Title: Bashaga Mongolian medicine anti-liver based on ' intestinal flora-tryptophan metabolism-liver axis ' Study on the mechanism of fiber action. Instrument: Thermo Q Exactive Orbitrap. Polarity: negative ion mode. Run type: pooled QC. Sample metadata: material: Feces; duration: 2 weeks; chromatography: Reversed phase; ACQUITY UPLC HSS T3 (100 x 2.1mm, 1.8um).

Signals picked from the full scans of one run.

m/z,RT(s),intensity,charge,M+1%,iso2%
471.311,317,2.0e6,1,32,-
658.345,317,1.9e6,1,32,-
141.867,317,9.3e5,-,-,-
617.332,317,7.5e5,1,41,-
593.334,317,6.6e5,1,34,-
162.838,317,6.2e5,-,-,-
633.400,322,5.4e5,1,41,-
122.893,324,9.3e5,-,-,-
293.176,326,3.1e6,1,16,2
499.306,326,1.0e6,1,30,-
168.886,326,8.0e5,-,-,-
216.876,326,7.3e5,-,-,-
236.105,326,6.1e5,-,-,-
435.275,328,1.4e7,1,26,4
389.270,328,5.5e6,1,27,3
473.327,328,7.8e5,1,33,-
535.200,328,7.5e5,1,32,-
311.223,330,6.7e5,1,21,-
214.879,333,2.3e6,-,-,-
313.238,335,1.7e6,1,18,-
315.254,339,5.3e6,1,20,2
309.171,341,2.2e6,1,19,-
473.327,346,6.4e6,1,32,6
391.285,346,4.2e6,1,27,4
424.247,348,1.2e7,1,20,3
241.899,348,4.1e6,-,-,-
645.494,348,1.1e6,1,39,-
420.250,354,7.2e5,1,25,-
374.245,354,6.5e5,1,22,-
580.328,357,7.1e5,1,37,-
321.207,359,1.8e6,1,21,-
438.262,361,3.7e6,1,22,-
311.223,361,2.1e6,1,18,3
239.129,361,2.0e6,1,14,-
195.138,361,1.4e6,1,12,-
305.176,361,6.6e5,1,19,-
293.176,367,7.7e5,1,17,-
313.238,370,3.2e6,1,18,-
389.270,372,1.0e6,1,25,-
535.273,372,9.8e5,1,34,-
197.807,374,7.1e6,-,-,-
195.810,374,5.7e6,1,2,-
199.804,374,3.3e6,-,-,-
457.332,376,5.3e6,1,30,5
450.262,376,1.1e6,1,23,-
471.311,378,1.4e6,1,31,-
115.919,378,7.9e5,-,-,-
438.262,387,3.5e7,1,22,3
877.532,387,1.3e6,1,43,13
538.187,387,1.3e6,1,25,9
506.250,387,9.7e5,1,19,-
476.278,387,9.7e5,1,26,-
523.240,387,6.9e5,1,26,-
195.905,389,1.8e6,-,-,-
279.233,389,1.5e6,1,20,-
315.254,391,7.1e5,-,-,-
243.899,394,1.1e6,-,-,-
564.330,394,9.4e5,-,-,-
479.301,394,7.7e5,-,-,-
335.223,394,7.6e5,-,-,-
116.927,396,2.0e6,-,-,-
476.278,398,3.7e6,1,26,4
509.288,398,1.2e6,1,31,-
201.801,398,7.2e5,-,-,-
136.890,398,5.7e5,-,-,-
391.285,400,7.3e7,1,27,4
307.191,400,1.9e7,1,19,2
783.577,400,1.3e7,-,-,-
437.291,400,6.6e6,1,28,-
491.210,400,5.0e6,1,32,-
427.262,400,2.5e6,1,24,31
459.273,400,2.4e6,1,28,-
432.056,400,2.4e6,1,20,53
134.893,400,2.3e6,-,-,-
289.181,400,2.0e6,1,20,-
849.624,400,1.0e6,1,59,-
534.192,400,8.6e5,1,32,-
392.169,400,6.6e5,-,-,-
449.244,400,6.2e5,-,-,-
468.033,400,5.8e5,-,-,-
637.139,400,5.6e5,-,-,-
580.328,402,1.5e6,-,-,-
389.270,404,1.4e7,1,25,-
471.311,404,1.1e6,1,33,-
489.195,404,5.3e5,1,32,-
564.330,407,6.2e6,1,30,5
315.254,407,1.4e6,1,18,-
535.273,407,5.4e5,1,35,-
243.899,411,1.5e6,-,-,-
245.894,411,6.0e5,-,-,-
309.207,411,5.2e5,1,18,-
115.919,413,1.2e6,-,-,-
455.317,415,7.0e6,1,32,-
473.327,415,1.1e6,1,33,-
122.893,415,9.3e5,1,4,-
467.278,417,1.2e6,1,31,4
295.228,417,5.7e5,1,19,-
482.252,417,5.5e5,1,31,-
460.283,422,1.3e6,1,27,-
540.331,422,5.4e5,-,-,-
115.919,426,1.2e6,-,-,-
452.278,428,8.5e7,1,23,4
905.563,428,4.8e6,1,49,-
552.203,428,3.7e6,1,30,9
134.893,428,2.3e6,-,-,-
136.890,428,8.0e5,-,-,-
311.223,430,2.6e6,1,21,-
520.265,430,2.3e6,1,27,5
349.238,430,1.9e6,1,20,-
537.256,430,1.1e6,1,21,-
540.331,437,1.8e7,1,27,5
557.321,437,2.0e6,1,26,5
373.205,437,1.4e6,-,-,-
478.294,437,9.8e5,1,26,-
271.228,437,7.4e5,1,20,-
480.309,437,7.2e5,1,24,-
530.302,437,6.9e5,1,26,26
608.318,437,5.9e5,1,28,-
195.905,441,2.2e6,1,2,1
309.207,441,1.7e6,1,20,-
241.899,443,4.2e6,-,-,-
146.938,443,2.4e6,-,-,-
190.928,443,2.0e6,-,-,-
336.859,443,9.2e5,1,10,11
224.908,443,8.5e5,1,3,-
168.886,443,7.8e5,-,-,-
566.346,446,7.9e5,1,31,-
449.327,446,6.3e5,1,31,-
295.228,448,2.6e6,1,18,-
561.328,450,6.6e5,1,28,-
478.294,452,2.7e6,1,26,4
455.317,452,2.4e6,1,31,-
436.283,454,4.9e6,1,24,-
523.312,457,8.1e5,1,27,-
457.333,459,9.0e5,1,31,-
197.807,461,7.1e6,1,2,49
195.810,461,5.7e6,1,2,1
566.346,461,5.6e6,1,30,5
201.801,461,7.2e5,-,-,-
583.336,461,5.7e5,1,29,-
233.154,463,1.4e6,1,18,-
363.254,465,1.6e6,1,23,-
297.243,474,3.6e7,1,20,2
466.294,474,3.3e6,1,25,4
313.238,474,1.8e6,1,19,-
422.108,474,9.4e5,1,17,53
365.230,474,9.4e5,1,17,-
397.168,476,2.1e6,1,21,7
496.268,476,1.4e6,1,26,-
462.299,476,1.4e6,1,24,-
328.249,476,9.8e5,1,18,-
476.278,478,1.2e6,1,25,-
243.899,485,2.4e6,-,-,-
407.317,485,1.5e6,1,27,-
537.328,485,1.3e6,1,33,-
564.333,489,8.1e5,1,38,-
457.332,496,9.2e5,1,33,-
144.922,496,7.5e5,-,-,-
385.275,496,6.7e5,1,34,-
507.317,496,6.0e5,1,28,-
493.294,498,5.9e5,1,29,-
377.270,500,6.8e6,1,23,3
407.317,500,1.6e6,1,26,-
375.254,500,6.9e5,1,25,-
537.328,502,2.1e6,1,29,5
279.233,502,7.7e5,1,16,-
399.254,504,7.2e5,1,27,-
361.275,504,6.3e5,1,27,-
563.343,506,1.1e6,1,33,-
439.246,511,1.1e6,1,22,-
342.265,511,8.2e5,1,23,-
265.148,511,7.5e5,1,14,-
300.262,513,1.4e6,-,-,-
475.216,513,1.1e6,-,-,-
399.184,513,9.0e5,1,26,-
521.221,513,7.2e5,1,29,-
269.212,517,6.3e6,1,18,-
480.309,519,3.5e6,1,25,4
563.343,522,1.7e6,1,28,-
441.301,522,1.3e6,-,-,-
297.153,522,9.8e5,1,19,-
299.259,524,5.3e7,1,20,2
399.184,524,1.3e7,1,25,4
367.246,524,1.7e6,1,17,-
484.162,524,1.6e6,1,31,-
135.894,524,1.4e6,1,8,45
424.124,524,1.0e6,1,20,62
460.101,524,9.9e5,1,23,88
397.189,524,7.3e5,-,-,-
653.444,524,5.8e5,-,-,-
134.893,526,1.7e7,-,-,-
136.891,526,5.7e6,-,-,-
132.899,526,7.7e5,-,-,-
132.867,526,5.2e5,-,-,-
243.899,528,4.0e6,-,-,-
604.194,528,1.8e6,1,33,90
245.894,528,1.6e6,1,4,12
568.217,528,9.3e5,1,33,66
216.880,528,7.0e5,-,-,-
100.932,528,5.9e5,-,-,-
